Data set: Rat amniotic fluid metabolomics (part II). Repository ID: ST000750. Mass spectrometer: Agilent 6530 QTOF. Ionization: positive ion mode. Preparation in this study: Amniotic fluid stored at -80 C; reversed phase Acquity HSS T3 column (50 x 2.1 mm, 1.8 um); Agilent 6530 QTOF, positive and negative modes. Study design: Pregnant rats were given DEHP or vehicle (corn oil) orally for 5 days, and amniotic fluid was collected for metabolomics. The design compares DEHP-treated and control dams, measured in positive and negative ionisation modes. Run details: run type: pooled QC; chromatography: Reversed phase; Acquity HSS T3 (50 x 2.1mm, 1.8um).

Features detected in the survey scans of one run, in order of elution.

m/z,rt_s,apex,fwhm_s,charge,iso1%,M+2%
319.680,1364,2.2e3,4,-,-,-
374.727,1364,2.1e3,4,-,-,-
186.118,1365,5.2e3,8,2,26,-
463.265,1365,4.8e3,6,-,-,-
504.330,1365,2.8e3,4,-,-,-
321.241,1365,2.7e3,2,-,-,-
100.960,1365,2.4e3,15,-,-,-
227.146,1365,2.2e3,3,-,-,-
113.975,1365,2.2e3,35,-,-,-
677.481,1365,1.1e4,3,1,53,-
721.509,1365,8.0e3,3,1,50,-
193.126,1365,7.7e3,8,-,-,-
416.279,1365,5.2e3,3,-,-,-
765.534,1365,4.9e3,3,-,-,-
438.290,1365,4.2e3,4,-,-,-
394.262,1365,3.9e3,3,-,-,-
809.566,1365,3.0e3,3,1,59,-
234.153,1365,2.6e3,8,-,-,-
416.776,1365,2.5e3,3,-,-,-
897.697,1365,2.5e3,8,-,-,-
447.259,1365,2.3e3,3,-,-,-
487.345,1365,2.1e3,5,-,-,-
460.804,1365,2.1e3,2,-,-,-
144.977,1366,4.5e3,10,-,-,-
169.988,1366,4.1e3,11,-,-,-
519.331,1366,2.3e3,3,-,-,-
144.975,1366,4.8e3,10,-,-,-
182.975,1366,3.9e3,8,-,-,-
158.995,1366,2.4e3,8,-,-,-
252.642,1367,6.6e3,3,2,41,-
466.331,1367,6.6e3,4,-,-,-
286.254,1367,4.1e3,2,-,-,-
152.947,1367,3.1e3,7,-,-,-
64.016,1367,2.3e3,7,-,-,-
185.109,1367,8.5e3,18,-,-,-
214.917,1367,4.1e3,7,-,-,-
385.239,1368,9.2e3,4,1,26,-
439.319,1368,5.3e3,3,-,-,-
479.352,1368,2.7e3,8,-,-,-
227.141,1368,2.4e3,4,-,-,-
648.628,1368,2.2e3,4,-,-,-
405.299,1368,9.1e3,3,-,-,-
350.302,1368,3.6e3,4,-,-,-
333.267,1368,2.7e3,4,-,-,-
687.552,1369,5.0e3,15,1,57,-
393.219,1369,7.1e3,5,1,31,-
561.410,1369,5.4e3,4,1,44,-
687.323,1369,4.6e3,3,-,-,-
503.369,1369,4.6e3,6,1,38,-
315.709,1369,3.7e3,4,-,-,-
406.178,1369,3.0e3,5,-,-,-
927.723,1369,2.6e3,17,-,-,-
593.397,1369,2.4e3,4,-,-,-
356.191,1370,1.2e4,5,-,-,-
635.394,1370,1.1e4,2,1,45,-
363.185,1370,9.2e3,4,-,-,-
327.222,1370,8.8e3,4,-,-,-
345.212,1370,8.2e3,6,-,-,-
379.278,1370,7.3e3,4,-,-,-
732.481,1370,7.0e3,3,1,50,-
703.547,1370,6.1e3,4,1,49,-
352.264,1370,5.8e3,4,-,-,-
352.197,1370,5.6e3,4,-,-,-
757.546,1370,4.8e3,3,-,-,-
469.347,1370,4.7e3,4,-,-,-
299.190,1370,4.5e3,4,-,-,-
591.396,1370,4.4e3,3,-,-,-
563.423,1370,3.7e3,4,-,-,-
601.450,1370,3.6e3,3,-,-,-
758.562,1370,3.5e3,5,1,46,-
313.169,1370,3.5e3,4,-,-,-
610.359,1370,2.8e3,5,-,-,-
725.529,1370,2.8e3,4,-,-,-
320.247,1370,2.7e3,4,-,-,-
411.257,1370,2.7e3,9,-,-,-
457.333,1370,2.7e3,3,-,-,-
576.453,1370,2.2e3,2,-,-,-
382.231,1370,2.1e3,3,-,-,-
387.759,1370,2.1e3,5,-,-,-
491.370,1370,1.1e4,4,1,38,-
189.128,1370,9.1e3,5,2,23,-
355.205,1370,6.7e3,4,-,-,-
307.271,1370,6.0e3,4,-,-,-
340.215,1370,5.5e3,4,-,-,-
228.195,1370,5.1e3,3,-,-,-
578.480,1370,4.8e3,2,-,-,-
321.247,1370,4.5e3,5,-,-,-
628.509,1370,4.3e3,3,-,-,-
523.366,1370,4.1e3,3,-,-,-
626.450,1370,4.0e3,3,-,-,-
627.517,1370,3.7e3,3,-,-,-
362.298,1370,3.7e3,3,-,-,-
525.372,1370,3.5e3,6,-,-,-
266.174,1370,3.5e3,3,-,-,-
647.452,1370,3.3e3,2,-,-,-
148.102,1370,3.3e3,4,-,-,-
524.370,1370,3.1e3,6,-,-,-
425.154,1370,3.1e3,4,-,-,-
926.522,1370,2.8e3,5,-,-,-
392.205,1370,2.6e3,4,-,-,-
371.242,1370,2.6e3,5,-,-,-
489.351,1370,2.4e3,3,-,-,-
493.359,1370,2.3e3,5,-,-,-
374.725,1370,2.3e3,3,-,-,-
507.342,1370,2.2e3,3,-,-,-
420.251,1370,2.1e3,5,-,-,-
532.377,1370,2.0e3,4,-,-,-
541.387,1370,2.0e3,8,-,-,-
399.219,1371,9.3e3,4,1,26,-
375.230,1371,8.3e3,3,1,30,-
339.281,1371,7.7e3,5,-,-,-
331.264,1371,7.4e3,3,1,32,-
250.177,1371,5.2e3,3,-,-,-
335.306,1371,3.9e3,4,-,-,-
529.342,1371,3.8e3,3,-,-,-
416.229,1371,3.7e3,4,-,-,-
465.369,1371,3.0e3,5,-,-,-
515.379,1371,2.8e3,6,-,-,-
414.265,1371,2.3e3,7,-,-,-
513.357,1371,2.1e3,6,-,-,-
413.270,1372,5.2e3,5,-,-,-
909.714,1372,3.2e3,13,-,-,-
197.591,1372,3.2e3,6,-,-,-
928.729,1372,2.2e3,12,-,-,-
916.709,1372,2.9e3,25,-,-,-
393.301,1372,2.6e3,5,-,-,-
517.378,1372,2.2e3,6,-,-,-
743.578,1372,2.1e3,9,-,-,-
297.271,1373,3.4e3,5,-,-,-
193.628,1373,2.2e3,20,-,-,-
539.391,1373,5.9e3,5,1,37,-
907.723,1373,4.9e3,24,-,-,-
267.268,1373,4.9e3,43,-,-,-
897.709,1373,3.7e3,19,1,73,-
146.958,1373,3.3e3,23,-,-,-
921.743,1373,2.3e3,23,1,75,-
946.752,1373,2.0e3,14,-,-,-
363.331,1374,1.0e4,2,1,32,-
341.352,1374,6.4e3,3,1,30,-
915.705,1374,4.7e3,25,-,-,-
445.296,1374,3.6e3,3,-,-,-
401.262,1374,3.4e3,4,-,-,-
823.582,1374,3.2e3,3,1,45,-
857.685,1374,3.0e3,15,1,53,-
507.357,1374,2.7e3,2,-,-,-
691.497,1374,1.1e4,3,1,48,18
181.623,1374,9.3e3,3,2,28,-
735.522,1374,7.7e3,3,1,45,-
779.547,1374,5.2e3,3,1,66,-
577.445,1374,4.7e3,4,-,-,-
335.266,1374,3.3e3,4,-,-,-
451.165,1374,2.8e3,6,-,-,-
615.461,1374,2.2e3,11,1,58,-
364.212,1375,1.1e4,2,-,-,-
384.210,1375,5.2e3,3,-,-,-
57.070,1375,4.9e3,3,-,-,-
394.266,1375,4.8e3,4,-,-,-
71.086,1375,4.3e3,3,-,-,-
405.238,1375,4.1e3,3,-,-,-
368.222,1375,3.6e3,6,-,-,-
210.598,1375,3.3e3,3,-,-,-
449.355,1375,2.0e3,5,-,-,-
174.633,1375,8.1e3,5,2,32,-
199.135,1375,6.9e3,3,-,-,-
317.249,1375,5.5e3,3,-,-,-
219.649,1375,3.4e3,3,-,-,-
743.572,1376,2.5e3,14,1,56,-
653.481,1376,2.0e3,3,-,-,-
349.273,1376,8.3e3,6,-,-,-
293.247,1376,6.7e3,2,-,-,-
166.100,1376,5.0e3,4,-,-,-
356.286,1376,3.2e3,3,-,-,-
963.737,1376,2.2e3,23,1,60,-
186.117,1377,1.0e4,3,-,-,-
411.240,1377,5.2e3,5,-,-,-
310.216,1377,2.6e3,9,-,-,-
857.688,1377,2.5e3,7,-,-,-
409.238,1377,1.1e4,5,-,-,-
350.244,1377,8.6e3,3,-,-,-
127.957,1377,7.6e3,13,-,-,-
175.623,1377,3.6e3,6,-,-,-
908.725,1377,3.2e3,20,-,-,-
592.489,1377,2.8e3,2,-,-,-
713.567,1377,2.4e3,16,1,54,-
465.371,1378,4.6e3,4,-,-,-
135.926,1378,3.6e3,24,-,-,-
940.713,1378,2.3e3,16,-,-,-
431.347,1378,2.0e3,4,-,-,-
174.957,1378,9.9e3,24,-,-,-
214.141,1378,5.4e3,13,2,37,-
144.975,1378,4.8e3,6,-,-,-
397.222,1378,4.3e3,5,-,-,-
883.743,1378,3.1e3,11,-,-,-
176.953,1379,6.7e3,23,-,-,-
98.962,1379,6.5e3,105,-,-,-
133.930,1379,6.1e3,23,-,-,-
379.284,1379,5.7e3,5,-,-,-
286.253,1379,3.9e3,3,-,-,-
505.243,1379,2.9e3,6,2,48,-
909.724,1379,2.3e3,6,-,-,-
161.972,1379,2.0e3,9,-,-,-
182.972,1379,4.4e3,17,-,-,-
309.211,1380,1.1e4,7,-,-,-
628.409,1380,6.3e3,3,2,54,-
650.425,1380,4.4e3,4,2,67,-
672.435,1380,3.4e3,4,2,69,-
412.243,1380,2.1e3,8,-,-,-
606.395,1380,7.3e3,3,2,66,-
431.250,1380,3.8e3,3,-,-,-
361.311,1380,2.4e3,4,-,-,-
381.383,1381,9.6e3,4,1,29,-
420.279,1381,8.8e3,3,-,-,-
562.369,1381,8.3e3,2,2,62,-
584.382,1381,7.1e3,3,2,71,-
374.283,1381,7.1e3,3,-,-,-
347.230,1381,6.5e3,3,-,-,-
367.366,1381,5.2e3,4,-,-,-
392.247,1381,4.9e3,3,-,-,-
438.254,1381,4.3e3,4,-,-,-
208.153,1381,3.1e3,3,-,-,-
174.118,1381,3.0e3,3,-,-,-
440.254,1381,2.1e3,3,-,-,-
540.356,1381,1.0e4,3,2,51,-
518.343,1381,9.2e3,2,2,55,-
174.619,1381,7.4e3,3,2,28,-
154.102,1381,6.4e3,3,-,-,-
127.982,1381,5.3e3,8,-,-,-
593.357,1381,2.9e3,3,2,71,-
367.200,1381,2.7e3,4,-,-,-
496.331,1382,8.0e3,3,2,49,-
551.362,1382,4.1e3,4,-,-,-
527.318,1382,3.6e3,3,2,54,-
549.330,1382,3.4e3,2,2,60,-
917.713,1382,3.4e3,32,1,60,-
220.647,1382,3.2e3,18,-,-,-
571.343,1382,3.0e3,3,2,72,-
337.108,1382,2.4e3,25,-,-,-
474.319,1382,6.6e3,3,2,52,-
188.918,1382,4.3e3,22,-,-,-
305.019,1382,2.5e3,34,-,-,-
463.768,1382,2.4e3,4,-,-,-
452.805,1382,2.4e3,3,-,-,-
97.969,1382,2.1e3,9,-,-,-
883.723,1383,3.5e3,5,1,57,-
439.312,1383,3.0e3,2,-,-,-
837.599,1383,2.2e3,2,-,-,-
701.547,1383,2.0e3,15,1,62,-
144.978,1383,5.1e3,6,-,-,-
463.350,1383,4.4e3,5,-,-,-
749.542,1383,3.0e3,4,1,54,-
346.308,1384,6.0e3,3,-,-,-
324.327,1384,4.5e3,3,-,-,-
661.488,1384,2.7e3,3,-,-,-
705.517,1384,2.7e3,3,1,55,-
408.282,1384,2.3e3,4,-,-,-
85.963,1384,2.1e3,24,-,-,-
381.226,1384,8.1e3,3,-,-,-
311.238,1384,5.4e3,3,-,-,-
386.251,1384,4.9e3,2,-,-,-
427.220,1384,4.2e3,2,1,41,-
617.470,1384,3.9e3,6,1,38,-
235.633,1384,2.8e3,3,-,-,-
573.433,1384,2.6e3,4,-,-,-
483.343,1384,2.3e3,3,-,-,-
383.243,1384,2.0e3,4,-,-,-
74.096,1385,7.1e3,3,-,-,-
493.217,1385,5.4e3,2,1,29,-
256.146,1385,5.0e3,3,2,34,-
71.086,1385,3.6e3,3,-,-,-
475.242,1385,3.5e3,3,-,-,-
149.020,1385,2.8e3,3,-,-,-
358.136,1385,2.8e3,3,-,-,-
529.407,1385,2.7e3,2,-,-,-
422.326,1385,2.7e3,3,-,-,-
335.252,1385,2.3e3,4,-,-,-
783.576,1385,2.2e3,4,1,76,-
485.377,1385,3.4e3,2,1,35,-
441.353,1385,3.4e3,2,-,-,-
397.324,1385,3.3e3,3,-,-,-
128.981,1385,2.4e3,19,-,-,-
353.296,1385,2.2e3,3,-,-,-
350.238,1386,1.1e4,2,2,52,-
627.533,1386,3.7e3,19,1,51,-
244.091,1386,2.7e3,3,-,-,-
351.265,1386,2.4e3,8,-,-,-
371.307,1386,2.3e3,3,-,-,-
221.151,1386,2.2e3,8,-,-,-
181.112,1387,6.8e3,3,-,-,-
925.513,1387,5.7e3,32,1,47,23
497.364,1387,4.2e3,3,-,-,-
403.221,1387,4.2e3,3,-,-,-
231.090,1387,4.0e3,3,-,-,-
235.168,1387,3.4e3,3,-,-,-
622.387,1387,2.7e3,3,2,94,-
463.761,1387,2.6e3,6,-,-,-
910.552,1387,2.1e3,33,1,41,-
307.245,1387,2.1e3,3,-,-,-
117.955,1387,2.0e3,6,-,-,-
505.234,1387,2.7e3,3,-,-,-
309.210,1387,2.7e3,3,-,-,-
463.265,1388,5.1e3,19,-,-,-
326.237,1388,8.3e3,2,2,47,-
317.245,1389,3.8e3,4,-,-,-
263.235,1389,3.3e3,2,-,-,-
373.245,1389,2.9e3,3,-,-,-
168.016,1389,2.1e3,30,-,-,-
483.347,1390,9.8e3,3,1,28,-
224.608,1390,2.3e3,4,-,-,-
307.256,1390,2.0e3,3,-,-,-
334.308,1390,1.2e4,3,-,-,-
369.233,1390,1.1e4,4,1,25,-
312.326,1390,7.3e3,3,-,-,-
203.143,1390,5.7e3,4,2,39,-
465.370,1390,4.8e3,3,1,36,-
355.251,1390,4.4e3,3,-,-,-
162.117,1390,4.1e3,5,-,-,-
211.607,1390,3.8e3,5,-,-,-
380.226,1390,3.7e3,4,-,-,-
619.488,1390,3.2e3,7,1,46,-
501.382,1390,2.5e3,5,-,-,-
940.711,1390,2.5e3,5,-,-,-
411.250,1390,2.3e3,5,-,-,-
937.581,1390,2.3e3,3,-,-,-
381.298,1390,2.0e3,3,-,-,-
933.714,1391,1.1e4,5,1,65,-
929.715,1391,1.0e4,3,1,59,38
629.479,1391,8.8e3,3,1,42,-
427.251,1391,8.7e3,3,-,-,-
691.458,1391,5.6e3,3,1,39,-
647.451,1391,5.4e3,3,1,37,-
391.215,1391,5.2e3,4,-,-,-
719.560,1391,4.4e3,5,1,60,25
439.282,1391,4.3e3,3,-,-,-
884.706,1391,4.2e3,5,1,40,-
444.256,1391,4.2e3,4,-,-,-
434.211,1391,4.1e3,2,-,-,-
889.687,1391,3.9e3,7,1,62,-
390.334,1391,3.6e3,3,-,-,-
453.183,1391,3.4e3,4,-,-,-
945.747,1391,3.2e3,7,-,-,-
683.524,1391,2.8e3,3,1,52,-
448.277,1391,2.4e3,3,-,-,-
649.459,1391,2.4e3,2,1,52,-
681.423,1391,2.3e3,3,-,-,-
440.187,1391,2.2e3,2,-,-,-
343.739,1391,2.1e3,3,-,-,-
782.568,1391,2.1e3,11,-,-,-
624.367,1391,2.0e3,3,2,81,-
849.692,1391,7.8e3,6,1,61,-
127.956,1391,7.3e3,10,-,-,-
883.714,1391,6.7e3,5,-,-,-
865.687,1391,5.2e3,6,-,-,-
723.532,1391,3.4e3,7,1,66,69
899.708,1391,2.7e3,7,-,-,-
881.755,1392,1.1e4,5,1,60,-
851.708,1392,5.4e3,6,-,-,-
127.981,1392,5.3e3,10,-,-,-
463.317,1392,4.9e3,3,1,42,-
941.717,1392,4.0e3,6,-,-,-
907.737,1392,4.0e3,11,1,67,-
903.728,1392,3.3e3,6,-,-,-
847.676,1392,3.0e3,6,1,62,-
409.323,1392,2.3e3,3,-,-,-
667.274,1393,1.1e4,4,1,39,-
605.238,1393,9.9e3,4,1,42,-
660.561,1393,9.5e3,3,1,53,-
607.253,1393,9.0e3,3,1,43,-
342.123,1393,2.7e3,4,-,-,-
321.122,1393,2.7e3,4,-,-,-
603.223,1393,9.8e3,4,1,43,-
997.895,1393,8.4e3,3,1,71,-
299.140,1393,5.5e3,3,-,-,-
315.136,1393,4.4e3,4,-,-,-
586.269,1393,3.9e3,3,-,-,-
413.170,1393,3.6e3,4,-,-,-
285.125,1393,3.0e3,3,-,-,-
867.373,1393,2.8e3,2,-,-,-
583.754,1393,2.6e3,3,-,-,-
510.791,1393,2.3e3,2,-,-,-
940.563,1393,2.0e3,3,-,-,-
581.241,1394,1.1e4,4,1,45,-
707.330,1394,5.4e3,4,1,43,-
721.310,1394,4.8e3,4,1,39,-
770.589,1394,4.3e3,4,-,-,-
648.438,1394,4.1e3,3,2,82,-
659.271,1394,3.9e3,3,-,-,-
370.386,1394,3.6e3,6,-,-,-
643.433,1394,3.5e3,3,-,-,-
490.284,1394,3.4e3,4,1,33,-
631.276,1394,2.8e3,3,-,-,-
961.559,1394,2.3e3,2,-,-,-
406.318,1394,2.1e3,4,-,-,-
344.351,1394,1.1e4,4,1,27,-
749.601,1394,9.3e3,3,1,59,48
376.299,1394,7.6e3,6,-,-,-
442.265,1394,5.6e3,5,-,-,-
767.572,1394,5.1e3,4,1,63,89
511.296,1394,4.8e3,3,-,-,-
731.593,1394,4.6e3,4,1,57,67
872.302,1394,4.3e3,2,2,112,-
